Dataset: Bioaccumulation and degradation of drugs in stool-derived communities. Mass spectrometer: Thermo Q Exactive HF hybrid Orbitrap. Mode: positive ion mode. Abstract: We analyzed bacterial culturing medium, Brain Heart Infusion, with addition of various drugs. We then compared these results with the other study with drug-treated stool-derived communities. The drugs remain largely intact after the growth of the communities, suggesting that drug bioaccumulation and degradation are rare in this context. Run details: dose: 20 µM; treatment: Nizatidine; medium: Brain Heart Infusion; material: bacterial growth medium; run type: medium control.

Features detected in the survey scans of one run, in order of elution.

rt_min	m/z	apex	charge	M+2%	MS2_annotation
0.34	144.982	1.8e8	1	45
0.34	214.090	1.2e8	1	4
0.34	141.959	1.0e8	1	3
0.34	287.889	3.1e7	1	8
0.34	113.964	2.9e7	1	2
0.34	114.092	1.6e7	1	-
0.34	121.966	1.2e7	-	-
0.34	105.954	7.1e6	-	-
0.34	139.963	6.2e6	-	-
0.34	123.965	5.2e6	-	-
0.34	182.985	1.2e8	1	15
0.34	159.969	2.3e7	-	-
0.34	328.916	2.2e7	1	13
0.34	305.900	1.4e7	1	12
0.34	102.128	7.6e6	-	-	C6H16N+
0.35	163.133	8.3e6	1	-
0.35	186.981	8.2e6	1	10
0.35	180.990	7.8e6	-	-
0.35	139.988	6.0e6	1	38
0.36	138.995	9.9e6	1	26
0.36	132.102	1.4e7	-	-
0.36	589.397	8.2e6	1	8	C33H57N4OS2+
0.38	385.246	5.5e7	1	8	C19H37N4S2+
0.38	569.406	1.3e7	1	-
0.38	351.235	7.4e6	1	-
0.39	338.342	7.0e6	1	-	FA 22:1 amide, C22H43NO [M+H]+
0.40	459.241	5.8e6	1	-
0.40	431.209	7.3e6	1	-
0.40	211.087	4.9e6	1	-	C13H11N2O+
0.41	137.107	1.8e7	-	-	C8H13N2+
0.41	390.322	9.2e6	1	-
0.42	432.239	4.1e7	1	-
0.42	415.212	1.9e7	1	-
0.42	362.291	8.9e6	-	-
0.42	460.270	8.6e6	-	-
0.42	199.113	7.5e6	-	-
0.42	228.196	5.5e6	1	-
0.42	327.253	5.1e6	-	-
0.42	461.295	2.4e7	1	-
0.42	123.092	2.1e7	1	-	C7H11N2+
0.43	211.144	1.0e8	1	1
0.43	109.076	8.9e7	1	-	C6H9N2+
0.43	110.020	2.4e7	-	-
0.43	121.068	1.5e7	-	-	C5H13OS+
0.43	352.096	1.3e7	1	-
0.43	102.128	1.1e7	1	-	C6H16N+
0.43	287.889	9.2e6	1	10
0.43	265.097	7.1e6	1	-
0.43	167.118	7.0e6	1	-
0.43	111.092	6.6e6	1	-
0.43	84.081	6.2e6	-	-
0.43	180.102	5.5e6	1	-
0.44	197.129	4.1e7	1	-
0.44	328.916	1.5e7	1	13
0.44	345.054	7.3e6	1	-
0.44	60.045	6.1e6	-	-
0.44	245.129	8.5e7	1	1
0.44	105.037	9.8e6	1	4
0.44	144.048	8.1e6	1	4
0.44	284.140	6.8e6	-	-
0.45	229.101	3.6e7	1	4	C10H17N2O2S+
0.45	152.071	9.8e6	1	6	C8H10NO2+
0.45	156.102	8.4e6	1	-	C8H14NO2+
0.45	329.026	5.2e6	1	-
0.45	153.102	1.3e7	1	-	C8H13N2O+
0.45	165.102	1.3e7	1	-	C9H13N2O+
0.46	114.092	5.0e6	-	-
0.47	142.086	1.2e7	1	-
0.47	338.080	6.2e6	1	-
0.48	96.045	6.7e6	1	-
0.51	241.155	1.2e7	1	-	C12H21N2O3+
0.51	125.071	5.0e6	-	-	C6H9N2O+
0.52	110.020	8.8e6	-	-
0.52	202.144	6.8e6	1	-	C10H20NO3+
0.52	309.087	5.4e6	1	-
0.53	139.087	3.7e7	1	-	C7H11N2O+
0.53	93.037	1.8e7	1	5
0.53	195.113	1.3e7	1	-	C10H15N2O2+
0.53	96.045	5.2e6	-	-	C5H6NO+
0.54	227.139	8.5e6	1	-	C11H19N2O3+
0.54	181.097	5.4e6	1	-
0.54	86.061	2.5e7	1	-
0.54	430.201	1.4e7	1	5	C19H32N3O6S+
0.54	114.055	7.6e6	1	-	C5H8NO2+
0.55	384.213	5.8e6	1	-	C18H30N3O6+
0.55	79.022	7.7e8	1	2
0.55	100.076	1.1e8	1	-
0.55	219.973	4.9e7	1	4
0.55	178.946	2.0e7	-	-
0.55	261.124	1.4e7	1	-	cyclo(tyrosyl-prolyl), C14H16N2O3 [M+H]+
0.55	257.143	8.7e6	-	-	C11H21N4OS+
0.55	361.048	7.6e6	1	-
0.58	178.090	4.9e6	-	-
0.59	79.022	5.1e9	1	-
0.59	256.960	5.9e7	-	-
0.59	61.011	2.3e7	-	-
0.59	132.077	1.7e7	-	-
0.60	144.988	2.3e7	-	-
0.60	145.986	5.0e6	-	-
0.60	79.022	5.7e9	1	6
0.60	80.021	5.3e7	1	16
0.60	63.998	2.7e7	-	-
0.61	157.035	8.2e8	1	9	C4H13O2S2+
0.62	80.025	1.3e8	1	-
0.62	158.035	1.2e7	-	-
0.62	120.048	1.1e7	-	-
0.64	79.022	4.9e9	1	-
0.64	123.056	9.6e7	1	-	Nicotinamide, C6H6N2O [M+H]+
0.66	79.022	3.5e9	1	-
0.67	110.060	3.5e7	1	-	C6H8NO+
0.67	261.124	2.3e7	1	-	cyclo(tyrosyl-prolyl), C14H16N2O3 [M+H]+
0.68	183.113	8.1e6	1	-	C9H15N2O2+
0.69	126.055	1.1e7	-	-	C6H8NO2+
0.69	199.108	8.5e6	1	-
0.69	182.129	7.6e6	1	-
0.69	218.139	6.1e6	1	-	C10H20NO4+
0.69	167.082	5.7e6	1	-	C8H11N2O2+
0.69	79.022	1.7e9	1	-
0.69	169.097	7.1e6	1	-	C8H13N2O2+
0.71	79.022	2.0e9	1	-
0.72	155.082	7.4e6	1	-
0.73	86.060	3.2e7	1	-
0.73	146.081	2.5e7	1	-	C6H12NO3+
0.73	144.982	6.8e6	-	-
0.75	193.170	9.2e6	1	-	C12H21N2+
0.77	98.060	6.4e6	1	-
0.77	169.076	5.1e6	-	-
0.77	179.154	1.4e7	-	-
0.78	80.025	6.8e6	1	-
0.78	74.097	5.6e6	-	-
0.79	314.208	1.1e7	1	2
0.80	141.959	6.8e6	-	-
0.80	182.985	2.7e7	-	-
0.80	140.071	9.9e6	-	-	C7H10NO2+
0.81	165.139	2.6e7	1	-	C10H17N2+
0.81	191.154	9.0e6	1	-	C12H19N2+
0.81	213.139	8.6e6	1	-	C14H17N2+
0.84	293.113	8.1e6	-	-
0.85	185.092	7.9e6	-	-
0.85	199.123	1.1e7	1	-	C13H15N2+
0.85	157.097	6.6e6	1	-	C7H13N2O2+
0.86	88.113	4.9e6	-	-
0.87	250.116	7.2e6	1	-
0.87	298.097	9.3e7	1	4	5'-methylthioadenosine, C11H15N5O3S [M+H]+
0.88	228.134	6.5e7	1	1	C10H18N3O3+
0.88	211.108	1.4e7	1	2	C10H15N2O3+
0.89	151.123	3.7e7	1	-	C9H15N2+
0.90	213.123	6.6e6	-	-	C10H17N2O3+
0.91	124.087	7.3e6	-	-	C6H10N3+
0.91	243.149	4.9e6	-	-
0.91	243.134	9.2e6	1	-	C11H19N2O4+
0.91	262.119	5.5e6	-	-	C13H16N3O3+
0.93	185.107	1.1e7	1	-	C12H13N2+
0.93	61.040	5.1e6	-	-
0.93	88.113	5.2e6	-	-
0.95	186.076	6.2e6	1	-	C8H12NO4+
0.95	61.040	5.4e6	-	-
0.96	79.022	6.5e7	-	-
0.96	220.118	6.3e7	1	1	pantothenic acid, C9H17NO5 [M+H]+
0.97	242.100	7.1e6	1	-
0.97	183.092	6.7e6	-	-
0.99	124.087	7.2e6	-	-	C6H10N3+
1.00	242.150	7.3e7	1	-
1.00	199.108	3.9e7	1	1	C9H15N2O3+
1.00	225.124	1.4e7	1	-	C11H17N2O3+
1.00	264.132	1.4e7	1	-
1.01	411.261	2.5e7	1	3	C20H35N4O5+
1.01	255.006	5.2e6	-	-
1.02	132.102	2.6e7	1	-	C6H14NO2+
1.02	175.108	1.3e7	1	-
1.02	86.097	8.0e6	1	-
1.03	185.092	1.4e7	1	-
1.03	330.203	1.3e7	1	2	C15H28N3O5+
1.03	427.256	9.2e6	1	-	C20H35N4O6+
1.03	124.087	7.5e6	-	-	C6H10N3+
1.03	79.022	5.4e7	-	-
1.03	276.134	7.8e6	1	-	C14H18N3O3+
1.05	124.040	3.7e7	-	-	C6H6NO2+
1.05	214.119	1.3e7	-	-	C9H16N3O3+
1.07	102.128	1.1e7	-	-	C6H16N+
1.07	215.139	5.0e6	-	-
1.07	88.113	4.9e6	-	-
1.07	140.082	8.6e6	1	-	C6H10N3O+
1.08	227.103	4.5e7	1	1
1.08	209.092	9.0e6	1	-	C10H13N2O3+
1.09	79.022	4.8e7	-	-
1.09	124.087	7.4e6	-	-	C6H10N3+
1.09	150.078	6.9e6	1	-
1.09	246.091	5.1e6	-	-	C9H16N3O3S+
1.12	229.119	5.7e6	1	-
1.12	195.149	5.1e6	1	-	C11H19N2O+
1.14	178.134	1.0e7	1	-	C10H16N3+
1.14	124.087	8.4e6	-	-	C6H10N3+
1.14	171.077	6.6e6	1	-
1.15	212.103	6.4e7	1	-	C9H14N3O3+
1.15	195.077	2.4e7	-	-	C9H11N2O3+
1.15	170.081	2.2e7	-	-	C8H12NO3+
1.15	226.119	1.8e7	1	-	C10H16N3O3+
1.16	137.108	3.5e7	-	-	C8H13N2+
1.16	132.102	1.2e7	-	-	C6H14NO2+
1.16	184.108	1.1e7	1	-	C8H14N3O2+
1.16	246.099	6.1e6	-	-
1.18	124.087	8.5e6	-	-	C6H10N3+
1.19	245.096	5.7e7	-	-	C10H17N2O3S+
1.19	79.022	4.1e7	-	-
1.19	181.097	8.3e6	-	-	C9H13N2O2+
1.19	290.154	5.4e6	1	-	C12H24N3O3S+
1.20	137.108	4.0e7	1	-	C8H13N2+
1.20	132.102	1.2e7	-	-
1.22	124.087	9.9e6	-	-	C6H10N3+
1.22	149.108	9.8e6	1	-	C9H13N2+
1.22	74.097	5.0e6	-	-
1.22	88.113	7.2e6	1	-
1.25	276.135	4.0e7	1	1	C14H18N3O3+
1.25	259.108	4.9e6	1	-
1.26	228.135	8.1e6	1	-	C10H18N3O3+
1.27	86.061	1.1e7	1	-
1.27	147.077	1.0e7	1	-
1.28	206.103	1.6e7	1	1	C8H16NO5+
1.28	124.087	9.6e6	-	-	C6H10N3+
1.29	79.022	3.4e7	-	-
1.32	86.061	5.4e6	-	-
1.34	124.087	9.7e6	-	-
1.34	183.113	7.4e6	-	-
1.36	123.092	3.1e7	-	-	C7H11N2+
1.36	167.118	5.8e6	-	-	C9H15N2O+
1.37	427.256	6.7e6	1	3	C20H35N4O6+
1.38	227.103	2.4e7	-	-
1.38	118.087	9.1e6	1	-
1.39	132.102	1.2e7	-	-	C6H14NO2+
1.39	135.092	8.3e6	1	-
1.42	234.085	5.3e6	1	4	C9H13N3NaO3+
1.44	196.170	2.0e7	1	-	C12H22NO+
1.44	124.087	1.1e7	-	-	C6H10N3+
1.44	198.185	8.7e6	-	-	C12H24NO+
1.44	102.128	7.5e6	-	-	C6H16N+
1.45	212.103	6.8e7	1	-	C9H14N3O3+
1.45	158.081	2.9e7	-	-	C7H12NO3+
1.45	195.077	5.0e6	1	-	C9H11N2O3+
1.51	124.087	9.8e6	-	-	C6H10N3+
1.53	184.064	3.4e7	1	4	C5H14NO4S+
1.56	245.096	3.4e7	1	1	C10H17N2O3S+
1.56	124.087	1.2e7	1	-	C6H10N3+
1.57	109.076	2.1e7	-	-	C6H9N2+
1.57	88.113	1.6e7	1	-	C5H14N+
1.57	226.119	1.3e7	1	-	C10H16N3O3+
1.58	137.065	8.7e6	-	-
1.60	79.022	2.3e7	-	-
1.60	102.128	8.1e6	-	-	C6H16N+
1.61	328.187	9.0e6	1	2	C15H26N3O5+
1.62	136.062	3.6e8	1	-	C5H6N5+
1.62	88.112	6.7e6	-	-	C5H14N+
1.63	243.134	5.9e7	1	1
1.64	136.062	4.0e8	1	-	C5H6N5+
1.64	378.189	1.0e7	1	-
1.64	485.261	8.6e6	1	4
1.64	137.059	6.9e6	1	-
1.65	105.070	2.9e7	1	-	C8H9+
1.65	122.097	2.8e7	1	-	C8H12N+
1.65	194.165	8.0e6	1	-	C11H20N3+
1.65	153.102	7.4e6	1	-	C8H13N2O+
1.66	137.046	4.1e7	-	-
1.68	219.080	1.5e7	1	-	C8H15N2O3S+
1.68	272.100	1.4e7	1	-
1.68	186.087	5.2e6	1	-	C7H12N3O3+
1.69	137.046	1.8e8	1	-
1.70	206.102	1.1e7	1	-	C8H16NO5+
1.70	74.097	5.6e6	-	-
1.71	404.143	3.7e7	1	2
1.71	164.082	3.1e7	1	-	C8H10N3O+
1.72	200.103	1.0e7	1	-	C8H14N3O3+
1.72	183.077	6.3e6	1	-
1.72	67.025	5.7e6	-	-
1.72	268.104	4.9e8	1	1
1.72	250.105	1.1e7	1	-
1.72	269.102	5.3e6	-	-
1.73	114.066	1.1e9	-	-	C4H8N3O+
1.73	95.061	1.2e7	1	-
1.74	227.125	2.9e8	1	-
1.74	214.090	4.2e7	1	5
1.74	115.064	1.3e7	1	-
1.74	223.144	6.0e6	1	-	C12H19N2O2+
1.74	381.163	5.8e6	1	-
1.75	115.070	5.6e7	1	-
1.75	95.061	1.5e7	1	-
1.75	228.122	5.8e6	-	-
1.75	83.061	5.6e6	-	-
1.75	79.022	1.5e7	-	-
1.75	172.119	5.3e6	-	-	C6H14N5O+
1.76	129.102	1.3e7	1	-	C6H13N2O+
1.76	114.062	9.3e6	-	-
1.76	117.085	7.2e6	-	-
1.76	114.044	6.5e6	-	-
1.76	99.092	6.2e6	-	-	C5H11N2+
1.77	60.045	4.9e6	-	-
1.77	332.121	9.7e8	1	9	C12H22N5O2S2+
1.77	102.128	1.6e7	-	-	C6H16N+
1.77	86.097	1.1e7	1	-	C5H12N+
1.77	83.029	1.1e7	-	-
1.77	88.112	8.1e6	1	-
1.77	83.031	7.4e6	-	-
1.78	84.081	1.0e7	1	-	C5H10N+
1.79	105.104	6.4e6	-	-
1.79	104.110	2.6e7	-	-
1.79	104.087	1.3e7	-	-
1.80	113.164	1.5e7	-	-
1.81	105.111	1.4e8	1	-
1.81	435.221	1.9e7	1	11
1.82	104.107	2.4e9	1	-	C5H14NO [M]+
1.83	167.118	5.6e6	-	-
1.83	167.093	6.7e6	1	-
1.85	124.087	1.2e7	-	-	C6H10N3+
1.85	409.245	6.0e6	1	-	C20H33N4O5+
1.86	88.113	9.3e6	1	-
1.87	140.082	8.2e6	1	-
1.87	156.077	5.0e6	1	-	C6H10N3O2+
1.87	211.119	6.8e6	1	-	C9H15N4O2+
1.88	194.165	1.9e7	1	-	C11H20N3+
1.89	124.087	1.3e7	1	2	C6H10N3+
1.89	602.265	7.5e6	1	9	C29H40N5O7S+
1.89	166.073	1.6e7	1	-
1.89	358.270	1.0e7	1	3
1.89	340.187	6.6e6	1	-
1.90	154.072	1.5e7	1	-	C5H7N5O [M+H]+
1.90	277.119	1.4e7	1	-
1.90	314.171	8.7e6	1	-	C14H24N3O5+
1.90	88.076	5.9e6	1	-
1.91	85.133	3.8e7	1	-
1.91	292.129	1.1e7	1	-	C14H18N3O4+
1.91	156.113	6.1e6	1	-	C7H14N3O+
1.91	273.160	5.1e6	1	-	C16H21N2O2+
1.92	229.118	7.5e7	1	1	C10H17N2O4+
1.92	279.171	1.9e7	1	1
1.92	457.230	1.6e7	1	4	C20H33N4O8+
1.93	174.113	9.6e6	1	-	C8H16NO3+
1.93	121.065	6.9e6	1	-	C8H9O+
1.95	316.129	2.0e7	-	-
1.96	74.072	1.4e7	-	-
1.97	255.170	1.8e7	1	-	C13H23N2O3+
1.97	376.223	1.6e7	1	3
1.97	183.113	1.6e7	1	-
1.97	209.129	1.3e7	1	-	C11H17N2O2+
1.98	74.072	4.2e7	1	-
1.98	112.087	1.6e7	1	-
1.98	194.165	1.6e7	1	-	C11H20N3+
1.98	70.066	1.6e7	-	-
1.98	344.255	1.3e7	1	2
1.98	90.092	5.2e6	-	-
2.00	251.150	2.7e8	1	1
2.00	130.098	2.6e8	1	-	C5H12N3O+
2.00	112.087	2.7e7	1	-
2.00	70.066	2.6e7	1	-
2.00	289.155	9.6e6	1	-
2.00	211.144	8.1e6	1	-
2.00	746.420	4.9e6	1	10
2.00	496.277	4.6e7	1	4	C23H38N5O7+
2.00	127.123	1.7e7	1	-
2.00	84.081	8.3e6	1	-	C5H10N+
2.02	79.022	9.8e6	-	-
2.02	317.135	9.0e6	1	-	C13H21N2O7+
2.03	112.051	4.9e7	1	-
2.03	308.172	2.0e7	1	1
2.03	180.150	7.5e6	1	-	C10H18N3+
2.03	245.186	1.7e8	1	1	C12H25N2O3+
2.03	342.239	1.2e7	1	-	diprotin A, C17H31N3O4 [M+H]+
2.03	356.229	6.7e6	1	-
2.03	197.129	5.2e6	1	-	C10H17N2O2+
2.04	473.276	3.1e7	1	4	C25H37N4O5+
2.05	74.061	2.9e7	1	-
2.05	889.482	1.3e7	1	16	C46H65N8O10+
2.05	265.155	8.3e6	1	-
2.05	318.218	6.8e6	1	-
2.06	285.135	2.4e7	1	-
2.07	237.135	8.7e6	1	-	C11H17N4O2+
2.08	308.172	1.4e7	1	-
2.08	242.114	9.1e6	1	-	C10H16N3O4+
2.08	636.339	5.2e6	1	11	C34H46N5O7+
2.09	269.107	1.5e7	1	3	C11H17N4O2S+
2.09	261.091	1.4e7	1	4	C10H17N2O4S+
2.09	330.239	8.5e6	1	-
2.09	279.171	2.6e7	1	-
2.09	318.181	5.9e6	1	-
2.10	132.102	1.2e7	-	-	C6H14NO2+
2.10	505.302	1.1e7	1	5
2.11	427.292	2.2e7	1	3	C21H39N4O5+
2.11	137.046	7.7e6	1	-
2.11	263.143	6.9e6	1	-	C11H23N2O3S+
2.11	241.155	5.8e6	1	-	C12H21N2O3+
2.11	132.113	4.9e6	-	-
2.12	160.133	2.0e7	1	-	C8H18NO2+
2.12	661.404	6.2e6	1	9	C32H53N8O7+
2.12	230.114	5.1e6	-	-
2.12	235.119	1.4e9	1	1
2.12	236.116	1.8e7	-	-
2.12	469.231	9.9e6	1	-	C22H29N8O4+
2.13	627.350	2.6e7	1	9
2.13	237.135	2.3e7	1	-
2.14	270.193	7.0e7	1	1	C12H24N5O2+
2.14	111.044	2.0e7	1	-	C6H7O2+
2.15	60.056	1.6e7	-	-
